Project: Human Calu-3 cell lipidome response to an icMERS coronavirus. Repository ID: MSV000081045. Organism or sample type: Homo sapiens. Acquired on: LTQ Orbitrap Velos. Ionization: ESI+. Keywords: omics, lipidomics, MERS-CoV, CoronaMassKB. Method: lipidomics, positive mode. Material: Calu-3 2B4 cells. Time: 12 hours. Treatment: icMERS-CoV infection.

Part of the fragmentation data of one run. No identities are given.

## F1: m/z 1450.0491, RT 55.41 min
        mz     I(rel)
---------------------
  361.3340      0.152
  362.3012      0.115
  364.2415      0.306
  365.2778      0.182
  366.3306      0.034
  484.3753      0.031
  583.5964      0.078
  584.6791      0.098
  585.6276      0.073
  706.7355      0.037
  723.6099      0.036
  724.6420      0.673
  725.6305      1.000
  726.5793      0.401
  760.7723      0.046
  946.7982      0.074
  947.8221      0.265
  948.8801      0.176

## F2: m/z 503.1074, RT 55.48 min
        mz     I(rel)
---------------------
  147.0658      0.308
  149.0450      1.000
  167.0556      0.120
  221.0846      0.245
  239.0952      0.080
  281.0514      0.846
  299.0621      0.578
  324.9868      0.025
  326.9662      0.314
  341.0180      0.194
  344.9769      0.403
  359.0289      0.135
  399.0050      0.020
  415.0375      0.297

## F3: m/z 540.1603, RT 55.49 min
        mz     I(rel)
---------------------
  147.0659      0.165
  149.0450      0.567
  151.0418      0.434
  281.0511      0.269
  282.0518      0.286
  283.0488      1.000
  284.0490      0.319
  285.0461      0.406
  299.0619      0.178
  300.0621      0.214
  301.0593      0.778
  302.0598      0.232
  303.0564      0.316
  346.9740      0.187
  348.9716      0.158
  417.0354      0.255
  418.0349      0.222
  419.0330      0.688

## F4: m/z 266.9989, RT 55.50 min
        mz     I(rel)
---------------------
  224.9794      1.000

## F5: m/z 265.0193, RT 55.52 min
        mz     I(rel)
---------------------
  222.9765      0.006
  265.0199      1.000

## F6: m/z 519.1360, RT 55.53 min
        mz     I(rel)
---------------------
  137.0369      0.025
  147.0657      0.181
  149.0449      0.631
  167.0555      0.081
  221.0644      0.023
  221.0847      0.131
  223.0632      0.071
  225.0423      0.044
  281.0514      1.000
  297.3073      0.025
  299.0619      0.660
  326.9658      0.156
  341.0169      0.135
  344.9760      0.225
  347.9846      0.031
  359.0268      0.077
  415.0376      0.198

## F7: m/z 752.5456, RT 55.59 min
        mz     I(rel)
---------------------
  266.2232      0.039
  267.2444      0.027
  361.3320      0.065
  362.2935      0.100
  363.2571      0.062
  364.2784      0.756
  365.2836      1.000
  366.2601      0.466
  387.3063      0.251
  388.2990      0.466
  389.2808      0.351
  390.2767      0.281
  391.2835      0.529
  392.2717      0.281
  611.5494      0.071
  733.9568      0.021
  734.6110      0.422

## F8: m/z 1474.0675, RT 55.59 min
        mz     I(rel)
---------------------
  361.3590      0.189
  364.3476      0.308
  386.8611      0.061
  583.7255      0.057
  706.6675      0.425
  724.6088      0.371
  732.2546      0.076
  744.8340      0.227
  746.7516      0.165
  750.0481      0.175
  750.6524      1.000
  758.6875      0.090
  760.7250      0.131
  816.0221      0.098
  947.3606      0.270
  972.9574      0.185
 1332.7200      0.136
 1437.9604      0.078

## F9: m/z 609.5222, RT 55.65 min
        mz     I(rel)
---------------------
  135.0575      0.042
  169.1431      0.045
  171.1567      0.056
  173.1260      0.051
  185.1510      0.043
  199.1064      0.071
  213.2000      0.043
  261.2511      0.053
  279.2723      1.000
  285.1995      0.070
  287.3528      0.062
  305.3170      0.202
  311.3634      0.093
  313.3837      0.040
  355.1507      0.168
  517.5812      0.066
  535.6308      0.044
  591.6194      0.373

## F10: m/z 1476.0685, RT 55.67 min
        mz     I(rel)
---------------------
  476.4331      0.029
  706.7550      0.041
  716.6111      0.723
  726.5966      0.021
  730.7389      0.188
  734.7958      0.025
  742.6868      0.037
  744.7274      0.033
  760.6617      1.000
  770.8110      0.056
  774.7354      0.167
  899.6232      0.047
  943.8271      0.034
 1417.1989      0.069

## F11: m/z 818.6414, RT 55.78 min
        mz     I(rel)
---------------------
  184.0020      1.000
  552.5150      0.061
  632.7928      0.023
  633.7249      0.151
  677.6859      0.105
  695.6232      0.023
  720.6043      0.044
  758.7125      0.023
  759.6531      0.158
  760.7001      0.305
  800.8696      0.028

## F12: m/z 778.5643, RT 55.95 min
        mz     I(rel)
---------------------
  106.1327      0.034
  107.0843      0.042
  121.1010      0.038
  184.0733      0.196
  195.1104      0.035
  293.0673      0.037
  293.3040      0.063
  310.3072      0.032
  387.2893      0.467
  388.2929      1.000
  389.2964      0.655
  390.2738      0.079
  391.2816      0.154
  392.2839      0.093
  427.3873      0.040
  485.4927      0.033
  613.5344      0.041
  719.5026      0.085

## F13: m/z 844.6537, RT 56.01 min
        mz     I(rel)
---------------------
  184.0447      0.152
  644.9186      0.023
  645.8594      0.027
  658.7457      0.075
  659.7190      0.182
  661.6401      0.051
  703.7469      0.075
  784.6492      0.127
  785.6470      0.689
  786.7389      1.000
  826.7143      0.077

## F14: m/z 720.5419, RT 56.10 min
        mz     I(rel)
---------------------
  184.0735      1.000
  185.0771      0.175
  186.0778      0.062
  578.5223      0.030
  579.5262      0.228

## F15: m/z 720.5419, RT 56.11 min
        mz     I(rel)
---------------------
  184.0244      0.130
  577.6303      0.098
  578.6921      0.212
  579.6205      1.000

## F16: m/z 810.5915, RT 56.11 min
        mz     I(rel)
---------------------
  124.9998      0.030
  146.9819      0.265
  184.0734      1.000
  604.5389      0.103
  605.5421      0.043
  625.5168      0.032
  626.5205      0.177
  627.5244      0.078
  750.5141      0.052
  751.5170      0.027

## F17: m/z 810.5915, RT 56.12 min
        mz     I(rel)
---------------------
  184.0191      0.120
  625.7066      0.026
  626.6503      0.144
  627.6362      0.046
  749.8214      0.125
  750.6382      1.000
  751.5536      0.268

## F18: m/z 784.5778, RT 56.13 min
        mz     I(rel)
---------------------
  184.0272      0.216
  599.6407      0.028
  600.6204      0.148
  601.6196      0.065
  723.7816      0.128
  724.6250      1.000
  725.5967      0.448

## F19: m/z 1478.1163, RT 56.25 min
        mz     I(rel)
---------------------
  692.7267      0.260
  706.7158      0.054
  716.5966      0.094
  717.8955      0.058
  718.6522      1.000
  730.9288      0.036
  732.8108      0.110
  746.9458      0.046
  748.7032      0.045
  760.6533      0.737
  761.8839      0.060
  762.8567      0.076
  774.6192      0.185
  786.7332      0.247
  787.6790      0.039
  943.7109      0.115
  969.7074      0.066
 1419.1456      0.074

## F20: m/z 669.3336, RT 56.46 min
        mz     I(rel)
---------------------
  277.2068      0.096
  295.2375      0.821
  340.0469      0.293
  649.7500      0.023
  651.0705      0.066
  652.2504      1.000

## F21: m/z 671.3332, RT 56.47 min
        mz     I(rel)
---------------------
  252.3027      0.022
  279.3130      0.068
  295.2747      0.590
  296.2748      0.179
  297.3224      0.256
  339.9755      0.094
  341.0652      0.051
  342.0569      0.195
  652.0175      0.075
  652.7708      0.031
  653.6610      0.270
  654.3171      1.000

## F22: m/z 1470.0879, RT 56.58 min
        mz     I(rel)
---------------------
  585.7278      0.145
  586.8110      0.162
  603.7113      0.481
  604.8026      1.000
  719.9778      0.409
  725.7570      0.126
  726.7574      0.350
  727.7401      0.860
  734.6561      0.074
  736.8188      0.159
  744.7079      0.194
  768.3187      0.284
  894.8379      0.280
  919.0913      0.222
  966.7871      0.142
  967.5662      0.143
 1145.9712      0.083
 1427.4124      0.074

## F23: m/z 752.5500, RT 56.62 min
        mz     I(rel)
---------------------
  359.2741      0.159
  360.2831      0.250
  361.2776      0.166
  363.3444      0.023
  364.2764      0.348
  365.2939      0.449
  366.2843      0.225
  387.3207      0.084
  388.3158      0.142
  389.3391      0.104
  390.3396      0.072
  391.3096      0.058
  392.3188      0.723
  393.3204      1.000
  394.3102      0.541
  611.5832      0.811
  733.6146      0.090
  734.6287      0.439

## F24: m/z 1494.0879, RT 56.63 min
        mz     I(rel)
---------------------
  732.7286      0.387
  733.6836      0.708
  734.7828      0.858
  746.7681      0.080
  747.7441      0.056
  748.7361      0.172
  760.6713      1.000
  761.7669      0.385
  762.7244      0.162
  774.7864      0.185
  775.7273      0.052
  776.8579      0.073
  786.9164      0.064
  787.8086      0.074
  917.7437      0.089
  943.8544      0.081
  944.8367      0.064
 1435.2723      0.110

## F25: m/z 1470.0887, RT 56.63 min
        mz     I(rel)
---------------------
  364.2801      0.313
  585.6687      0.132
  603.6085      1.000
  708.6394      0.074
  726.5685      0.753
  734.7563      0.123
  736.5709      0.069
  744.7003      0.536
  750.7162      0.075
  760.5892      0.087
  762.8718      0.084
  873.6862      0.062
  944.6948      0.089
  966.9341      0.556
  993.0596      0.137
 1240.1968      0.076
 1329.1289      0.078
 1438.0227      0.070

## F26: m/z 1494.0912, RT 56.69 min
        mz     I(rel)
---------------------
  125.0000      0.145
  184.0734      1.000
  185.0762      0.124
  259.7624      0.058
  275.3095      0.062
  301.7393      0.068
  432.5055      0.067
  471.3149      0.058
  505.6977      0.052
  551.9780      0.057
  554.3776      0.078
  585.1820      0.060
  701.6628      0.061
  796.9441      0.054
  951.1950      0.063
 1067.0365      0.058
 1326.3590      0.063
 1421.2855      0.069

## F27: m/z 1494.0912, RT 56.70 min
        mz     I(rel)
---------------------
  603.6605      0.076
  628.6505      0.107
  733.9287      0.106
  734.6989      0.438
  735.7615      0.636
  736.8259      0.152
  745.7789      0.106
  748.8051      0.198
  749.7524      0.182
  760.7084      0.443
  761.6641      1.000
  762.7407      0.426
  769.6783      0.078
  774.7187      0.107
  775.7245      0.119
  776.8182      0.104
  918.7452      0.092
 1437.1974      0.100

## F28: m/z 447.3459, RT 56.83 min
        mz     I(rel)
---------------------
   85.0464      0.188
   99.0692      0.164
  141.0280      0.717
  148.9326      0.057
  287.7319      0.026
  289.0863      1.000
  307.1889      0.317
  429.4517      0.050
  431.1523      0.042

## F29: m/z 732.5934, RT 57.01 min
        mz     I(rel)
---------------------
  183.9517      1.000
  577.5446      0.108
  591.5575      0.317

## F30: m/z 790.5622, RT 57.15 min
        mz     I(rel)
---------------------
  120.9661      0.090
  124.9998      0.024
  146.9818      0.025
  164.0084      0.171
  184.0735      1.000
  185.0771      0.247
  186.0778      0.190
  187.0817      0.028
  341.3053      0.049
  463.2233      0.022
  627.5352      0.101
  649.5173      0.434
  731.5001      0.031
  747.4938      0.056
